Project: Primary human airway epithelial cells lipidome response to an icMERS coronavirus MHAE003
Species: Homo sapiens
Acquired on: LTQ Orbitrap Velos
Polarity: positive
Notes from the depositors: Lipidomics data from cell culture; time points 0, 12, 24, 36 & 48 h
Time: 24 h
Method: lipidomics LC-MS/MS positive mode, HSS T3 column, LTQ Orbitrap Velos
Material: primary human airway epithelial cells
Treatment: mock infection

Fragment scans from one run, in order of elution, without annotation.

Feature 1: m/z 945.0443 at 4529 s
S, above 50% of base peak:
928.3300
M, 15-50%:
927.2545
W, below 15%:
926.2656, 887.0977, 885.4745, 884.5303, 928.9635, 886.2891, 861.1549, 909.0979, 871.2601, 860.1023, 782.9792, 910.0123

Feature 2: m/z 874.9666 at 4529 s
S, above 50% of base peak:
874.9669
W, below 15%:
184.0731, 856.9564, 562.6280, 618.6926, 356.3889, 300.3261, 590.6588, 185.0767, 575.4962, 328.3589

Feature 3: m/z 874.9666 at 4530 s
S, above 50% of base peak:
858.2341, 857.1345
M, 15-50%:
689.8922, 575.7023
W, below 15%:
839.6632, 601.7502, 562.8945, 814.7096, 618.9456, 603.8712, 638.9938, 577.7220

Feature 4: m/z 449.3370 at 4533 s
S, above 50% of base peak:
431.5247
M, 15-50%:
432.5273
W, below 15%:
433.3111, 296.7435, 377.4158, 290.3546, 281.3477, 407.3387, 179.2186, 414.3945, 404.3856, 347.4297, 291.2992, 257.2069

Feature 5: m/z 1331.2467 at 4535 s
S, above 50% of base peak:
1315.5707
M, 15-50%:
1314.7246, 1272.5909, 665.9758
W, below 15%:
681.8553, 919.2391, 449.9456, 1029.0778, 1260.5833, 666.9526, 1296.8578, 783.1476, 1219.4287, 1123.4132

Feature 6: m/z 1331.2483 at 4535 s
S, above 50% of base peak:
1314.6504
M, 15-50%:
665.9990, 667.0905, 1313.7905
W, below 15%:
1312.8566, 665.0287, 1164.3672, 489.6909, 886.1885, 613.9008, 1315.5516, 850.1542, 829.9750, 668.0173

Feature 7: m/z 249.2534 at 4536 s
S, above 50% of base peak:
132.1646
W, below 15%:
132.8762, 232.2401

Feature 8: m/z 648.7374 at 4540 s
S, above 50% of base peak:
648.7371
M, 15-50%:
647.7264
W, below 15%:
648.5562, 648.9561, 648.4577, 648.5049, 649.0558, 649.0031, 648.4047

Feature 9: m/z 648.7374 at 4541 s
S, above 50% of base peak:
648.9974
M, 15-50%:
648.1959

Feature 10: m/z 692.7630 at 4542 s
S, above 50% of base peak:
675.0143, 328.5090, 675.9996
M, 15-50%:
356.5490
W, below 15%:
380.5909, 352.5911

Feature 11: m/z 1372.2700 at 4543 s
S, above 50% of base peak:
1354.2455
M, 15-50%:
1312.7213, 1314.8939, 1355.0598, 1344.9443, 1336.6122, 1063.1503, 1316.8416, 1314.0555, 1212.5037, 966.7053, 1315.7021
W, below 15%:
1220.6986, 1036.3802

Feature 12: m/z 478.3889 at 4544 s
S, above 50% of base peak:
461.5443, 420.3139
M, 15-50%:
459.7126, 337.3970, 418.3441, 433.4681, 419.3053, 380.6560, 361.1925
W, below 15%:
421.3067, 379.3899, 432.5065, 443.4847, 349.4323

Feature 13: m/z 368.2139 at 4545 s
S, above 50% of base peak:
132.1472
W, below 15%:
310.2541, 309.3284, 133.0413, 159.1851, 326.3580, 333.7235

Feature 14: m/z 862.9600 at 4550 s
S, above 50% of base peak:
300.3261, 301.3294, 862.9598
M, 15-50%:
356.3888, 357.3921, 296.3312, 297.3347
W, below 15%:
352.3936, 282.3156, 353.3975, 844.9473, 843.9440, 302.3322, 283.3191

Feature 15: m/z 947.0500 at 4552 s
S, above 50% of base peak:
930.3229, 929.4210
M, 15-50%:
888.9674, 928.3635, 888.0686
W, below 15%:
887.3040, 911.6946, 804.7141, 714.5114, 873.0477, 356.6800, 891.0732, 519.9711, 859.8391

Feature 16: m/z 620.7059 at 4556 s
S, above 50% of base peak:
602.7232

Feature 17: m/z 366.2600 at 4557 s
S, above 50% of base peak:
154.1191, 268.2986, 348.2110, 95.0848, 282.2738, 235.8843, 105.9176
M, 15-50%:
112.8979, 93.9799

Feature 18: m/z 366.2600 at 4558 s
S, above 50% of base peak:
348.3854
M, 15-50%:
306.3374, 308.3346
W, below 15%:
322.3089, 309.2689, 305.6719, 330.3545, 278.2769, 350.3604, 281.2309, 253.2795, 169.1705, 303.3720, 329.0251

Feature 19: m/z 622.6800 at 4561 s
S, above 50% of base peak:
604.8672
W, below 15%:
605.6240

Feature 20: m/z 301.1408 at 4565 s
S, above 50% of base peak:
284.3379
M, 15-50%:
264.8597, 225.2665, 218.1743, 135.0877
W, below 15%:
285.0876, 271.1507, 182.9249, 217.2721, 271.8059, 227.2231, 260.2681, 257.9273, 139.0814

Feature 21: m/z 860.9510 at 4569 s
S, above 50% of base peak:
860.9510
M, 15-50%:
300.3259
W, below 15%:
356.3886, 296.3311, 842.9408, 352.3934, 282.3158, 328.3569, 338.3781, 184.0733, 272.2953

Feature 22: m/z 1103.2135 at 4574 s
S, above 50% of base peak:
1085.4869
M, 15-50%:
1018.5234, 959.4501
W, below 15%:
947.1981, 1059.1482, 770.3263, 929.7871, 748.0651, 1042.8746, 551.0016, 778.0131, 746.1936, 861.6498, 774.7906

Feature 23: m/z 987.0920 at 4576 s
S, above 50% of base peak:
987.0853
M, 15-50%:
97.1012
W, below 15%:
111.1170, 424.7415, 578.0002, 225.8931, 213.8153, 496.7634, 289.8841, 168.0980, 350.3773, 310.3451, 456.3441, 804.7371

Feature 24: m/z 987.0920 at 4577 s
S, above 50% of base peak:
969.7963, 970.4181
M, 15-50%:
968.8093
W, below 15%:
927.2617, 951.2378, 901.7999, 971.0953, 944.9554, 953.4360, 928.1840, 929.9912, 910.0083, 898.3628, 410.3418

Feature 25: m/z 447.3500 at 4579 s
S, above 50% of base peak:
289.2250, 141.1425, 431.3439
M, 15-50%:
429.4608, 430.3589, 389.4108, 387.2771
W, below 15%:
343.2729, 149.1095, 438.8704, 288.0291, 403.4486, 363.4240, 388.2453

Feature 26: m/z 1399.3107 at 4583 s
S, above 50% of base peak:
1383.6495
W, below 15%:
1382.1267, 1091.0812, 463.7694, 1140.1566, 1148.2715, 736.0375, 942.2291, 1145.4672, 1273.6670, 574.7455, 601.7759, 341.4139, 1227.6691

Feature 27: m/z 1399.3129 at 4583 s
S, above 50% of base peak:
1382.7437
W, below 15%:
904.1342, 1090.2671, 874.1561, 819.2518, 1122.3925, 1022.3466, 872.0476, 1380.7618, 1281.3442, 579.6781, 693.8705, 1300.7289, 1317.6984

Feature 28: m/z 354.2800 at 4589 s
S, above 50% of base peak:
103.0991, 175.1685
M, 15-50%:
337.3600
W, below 15%:
294.2925, 335.4091, 296.3688, 267.2989, 173.8568, 295.2357, 312.1971, 293.3422

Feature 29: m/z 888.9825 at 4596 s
S, above 50% of base peak:
888.9825
M, 15-50%:
356.3887
W, below 15%:
300.3259, 328.3575, 870.9733, 352.3935, 296.3309, 324.3625, 272.2949, 338.3779, 310.3463, 282.3156, 184.0731, 801.5350

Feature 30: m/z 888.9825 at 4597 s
S, above 50% of base peak:
871.2798
M, 15-50%:
872.2446
W, below 15%:
801.9241, 352.6647

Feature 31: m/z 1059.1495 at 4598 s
S, above 50% of base peak:
1042.4325
M, 15-50%:
1041.3604
W, below 15%:
1001.1539, 970.3116, 807.7385, 1000.0510, 877.7642, 974.6527, 777.0280, 973.8136, 1023.0604, 855.9886, 975.2625, 685.9672

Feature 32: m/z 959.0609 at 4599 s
S, above 50% of base peak:
959.0613
W, below 15%:
646.7215, 941.0533, 942.0485, 647.7277

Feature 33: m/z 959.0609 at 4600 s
S, above 50% of base peak:
942.2938, 941.2788
M, 15-50%:
648.0222
W, below 15%:
647.0559, 873.8468, 900.1525, 899.0066, 659.8792

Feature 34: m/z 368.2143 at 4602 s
S, above 50% of base peak:
132.1417
M, 15-50%:
350.4317
W, below 15%:
132.8205, 310.3096, 325.7582, 125.1687, 268.3347

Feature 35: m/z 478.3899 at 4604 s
S, above 50% of base peak:
419.8524
M, 15-50%:
360.8385, 322.9144, 304.9042, 102.1278, 418.8552
W, below 15%:
263.9020, 281.9102, 123.1166, 167.9926, 109.1009, 437.8643, 95.0856, 111.1173

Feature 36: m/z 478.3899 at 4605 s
S, above 50% of base peak:
461.4077
M, 15-50%:
420.3326, 418.3245, 419.1972, 393.3248, 444.9409, 436.3063
W, below 15%:
416.0522, 414.9933, 361.1396, 391.3821, 373.3854, 421.3050, 417.4627

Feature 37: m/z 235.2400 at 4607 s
S, above 50% of base peak:
138.1363, 193.1962
M, 15-50%:
218.2287
W, below 15%:
179.2154, 164.9432, 122.9047, 139.1588, 194.0510, 199.1989, 135.1627, 219.0353

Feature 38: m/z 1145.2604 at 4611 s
S, above 50% of base peak:
1086.1479, 1127.0359, 1127.7837, 892.8605, 1057.4387
M, 15-50%:
874.6697, 640.4839, 866.1354, 641.5562, 639.2787, 1078.4945, 327.1632, 889.2352, 1041.2646

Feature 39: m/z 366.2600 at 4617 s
S, above 50% of base peak:
284.2942, 268.2986, 109.1016, 154.1207, 123.1164, 320.2905, 95.0857, 97.1009
M, 15-50%:
221.0879, 348.1932, 90.0361

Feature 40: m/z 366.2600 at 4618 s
S, above 50% of base peak:
348.3631, 349.3084
M, 15-50%:
306.2932, 307.2883, 309.3062, 324.3232
W, below 15%:
268.3270, 294.3065, 292.3027, 254.2108, 132.0794, 323.2750, 170.0665, 218.1613

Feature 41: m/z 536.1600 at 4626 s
S, above 50% of base peak:
299.0617, 417.8571, 149.0448, 281.0511
M, 15-50%:
476.8700, 415.0364, 344.9761, 320.9193, 358.8435, 167.0553
W, below 15%:
322.9143, 359.0285, 392.8508, 221.0843

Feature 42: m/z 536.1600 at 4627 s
S, above 50% of base peak:
519.2292
M, 15-50%:
503.2554, 281.0963
W, below 15%:
517.7775, 477.0428, 476.2122, 478.2995, 418.0686, 494.9343, 527.3581, 520.2794, 281.7744, 299.1260, 475.5233

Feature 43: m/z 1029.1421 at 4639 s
S, above 50% of base peak:
1011.0791
M, 15-50%:
1012.2046, 970.1438, 969.2352, 971.2863, 999.1759
W, below 15%:
943.9884, 993.2234, 689.0098, 850.2230, 885.1804, 940.8074, 941.4814, 509.4714

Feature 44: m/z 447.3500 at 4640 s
S, above 50% of base peak:
289.1737, 431.2882
M, 15-50%:
307.3377, 429.5000
W, below 15%:
430.4362, 149.0776, 387.4037, 389.3789, 235.2856, 402.8081, 371.4444, 290.2979, 411.2727, 363.2465

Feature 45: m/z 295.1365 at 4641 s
S, above 50% of base peak:
278.3287, 196.2071, 180.2229
M, 15-50%:
253.2830
W, below 15%:
207.2643, 122.0490, 193.2404, 276.2560, 221.1898, 154.0686, 254.0170, 219.1502, 224.2780, 217.1270

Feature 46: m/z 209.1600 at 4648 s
S, above 50% of base peak:
191.1098, 149.0733
M, 15-50%:
167.1582, 152.1736, 192.1627
W, below 15%:
151.1150, 149.9502, 193.1340, 181.2165, 123.1442, 125.1630, 109.0062

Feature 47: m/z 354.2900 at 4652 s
S, above 50% of base peak:
103.1074, 175.1650, 337.3408
W, below 15%:
294.3461, 335.3301, 267.1389, 296.1926, 175.9773, 269.2545, 318.3709, 237.2626

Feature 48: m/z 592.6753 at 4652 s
S, above 50% of base peak:
592.6744, 591.6631
W, below 15%:
592.5184, 592.3875, 592.8647, 592.3010, 592.4699, 592.4269, 592.9528, 592.9060, 592.1246, 592.1672

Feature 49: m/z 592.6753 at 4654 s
S, above 50% of base peak:
574.9070, 575.7341
M, 15-50%:
533.5375

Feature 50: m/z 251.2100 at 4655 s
S, above 50% of base peak:
234.2947, 191.2194, 153.2001
M, 15-50%:
195.1413
W, below 15%:
123.1647, 121.1581, 95.0917, 167.1721, 135.1660, 196.2453, 168.1405

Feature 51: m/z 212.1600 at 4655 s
S, above 50% of base peak:
154.1989
M, 15-50%:
194.2312, 126.1685, 195.2322, 152.1162
W, below 15%:
156.0387, 171.0971, 112.1518, 179.0411, 181.0607, 185.1542, 195.8972, 99.1310, 128.1521

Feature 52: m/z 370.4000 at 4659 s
S, above 50% of base peak:
353.4359, 329.0281
M, 15-50%:
310.3575, 195.0968, 312.3728
W, below 15%:
361.1273, 295.1935, 326.3338, 311.2516, 354.3629, 227.2207, 284.6856, 268.3143, 327.2656

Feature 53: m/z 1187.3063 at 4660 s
S, above 50% of base peak:
1169.3728, 1129.7551
M, 15-50%:
1130.8344, 1128.2928, 1164.6376, 594.9234, 1127.5848, 886.4557, 998.2971, 1114.1274, 825.7582, 837.5928, 851.2980, 888.7815

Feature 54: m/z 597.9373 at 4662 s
S, above 50% of base peak:
581.7212, 580.6977, 579.9308, 537.9276
M, 15-50%:
540.3560, 561.5084, 513.1725, 521.5786, 553.7351, 539.4758, 562.9066, 538.6173, 520.1011, 551.7498

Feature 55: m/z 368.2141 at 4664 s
S, above 50% of base peak:
132.1702
M, 15-50%:
350.4138
W, below 15%:
308.3568, 349.6662, 310.2054, 283.1974, 265.2365, 325.6997, 194.2390, 324.2213, 307.3678, 256.2667, 322.3717, 235.1851

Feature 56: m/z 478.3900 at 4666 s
S, above 50% of base peak:
419.8526
M, 15-50%:
322.9146, 360.8391, 418.8557
W, below 15%:
304.9045, 359.8419, 102.1278, 437.8617, 337.2718, 478.3842, 167.9941, 109.1013, 263.9021, 436.8623

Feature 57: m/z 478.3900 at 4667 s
S, above 50% of base peak:
460.5509, 461.4717
M, 15-50%:
459.8748, 420.3445, 393.3094, 419.3806, 433.4268, 394.1621, 443.4502, 337.3321, 437.2809, 434.7408, 403.4527, 415.4310

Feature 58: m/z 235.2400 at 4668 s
S, above 50% of base peak:
178.1899, 193.0992, 217.2621, 138.1717
M, 15-50%:
175.2145, 136.1235, 218.2405
W, below 15%:
235.2390, 192.1856, 98.1173, 139.0211, 207.2491, 179.1838, 176.0314

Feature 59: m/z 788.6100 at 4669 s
S, above 50% of base peak:
184.0708, 770.9435
M, 15-50%:
603.7883, 770.0157, 552.8047
W, below 15%:
771.8260, 730.9105, 728.8743, 729.9506, 185.0734, 728.0476, 753.1246, 647.8597, 524.5853

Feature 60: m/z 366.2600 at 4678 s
S, above 50% of base peak:
154.1203
M, 15-50%:
268.3040, 163.9688, 350.7965, 320.2768, 235.9881, 153.0059

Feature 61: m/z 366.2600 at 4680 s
S, above 50% of base peak:
348.3754
M, 15-50%:
306.2103, 308.3724, 330.3933, 309.2627, 324.3763, 154.1534, 325.3019, 323.3745
W, below 15%:
281.2853, 279.3301, 296.3543, 221.1860, 269.2897

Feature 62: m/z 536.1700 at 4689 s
S, above 50% of base peak:
299.0618, 476.8702, 415.0366, 281.0512
M, 15-50%:
149.0449, 417.8573, 359.0282, 344.9763, 167.0555
W, below 15%:
221.0843, 320.9195, 223.0635, 476.7583, 451.8624

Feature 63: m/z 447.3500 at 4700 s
S, above 50% of base peak:
149.0233
M, 15-50%:
235.1427
W, below 15%:
361.0257, 97.8969, 101.8958, 249.2965, 265.0175, 133.0838, 129.9266

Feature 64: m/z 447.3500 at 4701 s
S, above 50% of base peak:
289.2638, 141.1685
M, 15-50%:
431.3227, 429.5038, 307.3452, 430.6718
W, below 15%:
387.0857, 99.0673, 389.3946, 287.9256, 149.1860, 404.1466, 405.3850, 343.3094

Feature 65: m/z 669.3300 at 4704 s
S, above 50% of base peak:
552.8212
M, 15-50%:
652.5302
W, below 15%:
551.0163, 651.7612, 611.2822, 553.5165, 609.4604, 650.9064, 610.3877, 584.4428, 538.8088, 535.0897, 436.3263, 524.7612

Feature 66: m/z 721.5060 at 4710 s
S, above 50% of base peak:
184.0732
W, below 15%:
185.0766, 125.0002, 595.3394, 131.1542, 518.3021, 301.0656, 594.2973, 549.4630, 633.9238, 506.1659, 318.3206, 494.4902, 121.8397

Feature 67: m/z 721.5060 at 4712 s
S, above 50% of base peak:
703.8914, 703.0128, 184.1866, 704.8219
M, 15-50%:
595.6740, 597.5208, 663.6860, 636.2984, 677.4529, 580.7077, 662.5558, 686.6489, 533.3324
W, below 15%:
685.4808

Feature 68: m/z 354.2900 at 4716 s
S, above 50% of base peak:
175.1533, 337.4039
W, below 15%:
294.3089, 176.0278, 310.3257, 270.1811, 267.1544, 269.2509, 308.3821, 256.3222, 327.3750, 298.2574, 282.3241

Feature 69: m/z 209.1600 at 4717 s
S, above 50% of base peak:
191.1596, 149.0959
M, 15-50%:
167.1244
W, below 15%:
151.1880, 190.2424, 192.2052, 165.2060, 137.0387, 181.2341, 164.0402, 124.1421, 167.9605, 182.1674, 177.1119

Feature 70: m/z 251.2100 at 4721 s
S, above 50% of base peak:
154.1759, 233.2319
M, 15-50%:
124.1484
W, below 15%:
154.8368, 215.2725, 175.2082, 223.2842, 195.2524, 235.0717, 187.1200, 81.0918, 125.0731, 224.2613

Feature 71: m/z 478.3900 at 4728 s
S, above 50% of base peak:
419.8525
M, 15-50%:
322.9148, 360.8385, 418.8553
W, below 15%:
304.9038, 102.1278, 167.9937, 263.9002, 123.1172, 437.8620, 337.2726, 359.8456, 309.1071, 394.8486

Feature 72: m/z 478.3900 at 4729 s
S, above 50% of base peak:
461.5477, 418.6706
M, 15-50%:
437.2848, 393.4130, 459.9232, 435.8279, 470.1499, 421.2521, 394.1767, 392.3251, 415.4378, 361.1623, 450.6729, 442.5203

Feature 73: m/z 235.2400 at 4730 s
S, above 50% of base peak:
138.1305, 193.2129, 217.2730
M, 15-50%:
175.2174
W, below 15%:
218.2577, 135.1616, 164.1254, 193.9850, 139.1711, 220.1646, 149.8243, 125.1237, 97.0517, 119.8902

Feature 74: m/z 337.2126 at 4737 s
S, above 50% of base peak:
319.3745
M, 15-50%:
277.2383, 320.3313, 238.2997, 279.2173
W, below 15%:
179.1441, 278.2110, 280.3055, 294.1433, 169.1965, 252.1539, 221.2531, 220.2277, 309.3007

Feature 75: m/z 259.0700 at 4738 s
S, above 50% of base peak:
185.2352
M, 15-50%:
198.2049, 215.2043
W, below 15%:
185.9807, 127.9223, 129.0588, 176.9704, 225.8447, 142.0932, 253.0545, 166.9487, 221.2336

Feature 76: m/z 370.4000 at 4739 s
S, above 50% of base peak:
353.3728, 328.9308, 285.2031, 312.3440
M, 15-50%:
310.3695, 195.1602, 295.1270, 336.0412, 227.1931, 361.7420
W, below 15%:
311.2923, 255.2237, 253.3062, 341.0570

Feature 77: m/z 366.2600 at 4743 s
S, above 50% of base peak:
154.1204
M, 15-50%:
348.2174, 97.1013, 276.0892, 293.1014, 300.8058, 218.9469

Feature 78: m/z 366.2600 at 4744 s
S, above 50% of base peak:
309.2909, 308.3351, 294.1663, 306.3788, 324.3078
M, 15-50%:
240.2780, 347.7547, 280.1364, 322.2686, 266.2171, 253.2929, 323.2427, 307.2179, 321.3847

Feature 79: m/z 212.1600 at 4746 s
S, above 50% of base peak:
153.1917, 152.1961
M, 15-50%:
114.1528, 141.1652
W, below 15%:
151.1710, 206.0877, 112.1460, 101.1124, 184.0108, 84.0894, 95.8777, 108.1087, 171.1110, 124.1549

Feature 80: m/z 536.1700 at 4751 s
S, above 50% of base peak:
299.0617, 281.0511, 149.0448
M, 15-50%:
415.0364, 417.8571, 344.9762, 167.0554, 476.8701
W, below 15%:
359.0283, 221.0841, 320.9194, 358.8443, 223.0636, 239.0944

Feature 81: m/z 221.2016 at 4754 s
S, above 50% of base peak:
138.1460, 203.2338, 161.1877
M, 15-50%:
138.8325, 163.1800, 151.1559
W, below 15%:
204.1320, 162.0637, 179.1659, 119.0884, 124.9080, 133.0002, 99.1173, 141.0838

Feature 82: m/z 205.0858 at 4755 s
S, above 50% of base peak:
163.0869, 149.1248
M, 15-50%:
163.9927, 149.9449, 188.1631
W, below 15%:
177.1058, 177.9646, 135.0784, 164.8354, 101.1389, 200.9622, 146.9108, 109.1401, 104.1380

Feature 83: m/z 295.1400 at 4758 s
S, above 50% of base peak:
238.2787, 277.3431
M, 15-50%:
278.3236, 181.2204
W, below 15%:
253.2694, 239.0298, 249.2690, 220.1823, 221.2790, 211.2322, 279.0254, 154.1976, 197.1702, 209.2607

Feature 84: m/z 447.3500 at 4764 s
S, above 50% of base peak:
289.2863, 141.1223
M, 15-50%:
431.1864, 307.2514, 429.7095
W, below 15%:
389.3203, 149.1460, 235.2457, 343.2170, 428.8409, 388.4605, 363.1606, 405.8622, 305.1846

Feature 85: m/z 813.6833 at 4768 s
S, above 50% of base peak:
184.1166, 796.0087
M, 15-50%:
728.6989, 754.8710
W, below 15%:
796.7958, 208.1702, 755.9386, 726.8672, 715.9268, 184.8191, 606.8574, 628.8195, 728.0388, 729.3345

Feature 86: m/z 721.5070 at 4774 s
S, above 50% of base peak:
703.8900, 184.1540, 661.1635
M, 15-50%:
704.8258, 595.5684, 636.4213, 702.9385, 661.9128, 663.7291, 677.8234, 662.7661, 676.7189, 597.7888, 686.4921

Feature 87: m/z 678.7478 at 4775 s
S, above 50% of base peak:
661.0411, 661.8054
M, 15-50%:
662.6858
W, below 15%:
618.8455, 619.8100, 594.3971, 620.8564, 537.8292, 593.4717, 617.8527, 643.8774, 635.0384, 353.4185, 184.1740

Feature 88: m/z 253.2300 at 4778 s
S, above 50% of base peak:
181.2259, 196.2198
M, 15-50%:
180.2338, 236.2791, 153.1992, 154.1803, 178.1513
W, below 15%:
139.0667, 141.1280, 140.1016, 211.2689, 197.0576, 155.1727, 237.2371

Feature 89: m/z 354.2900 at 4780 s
S, above 50% of base peak:
103.1132, 175.1536
M, 15-50%:
337.4119
W, below 15%:
294.3459, 267.2459, 270.1932, 277.3109, 291.3433

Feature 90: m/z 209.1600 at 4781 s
S, above 50% of base peak:
191.1544, 149.0845
M, 15-50%:
167.1458
W, below 15%:
192.1248, 181.2178, 153.1153, 138.1770, 165.2000, 127.1678, 163.1896, 168.1320, 135.1557, 133.1093, 110.1210

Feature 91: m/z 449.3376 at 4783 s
S, above 50% of base peak:
179.0272, 123.1165, 109.1016, 138.0007
M, 15-50%:
391.2353, 133.9847, 413.9152, 420.6633, 303.0401, 119.9327, 341.4173, 111.1173, 265.2064, 121.8570
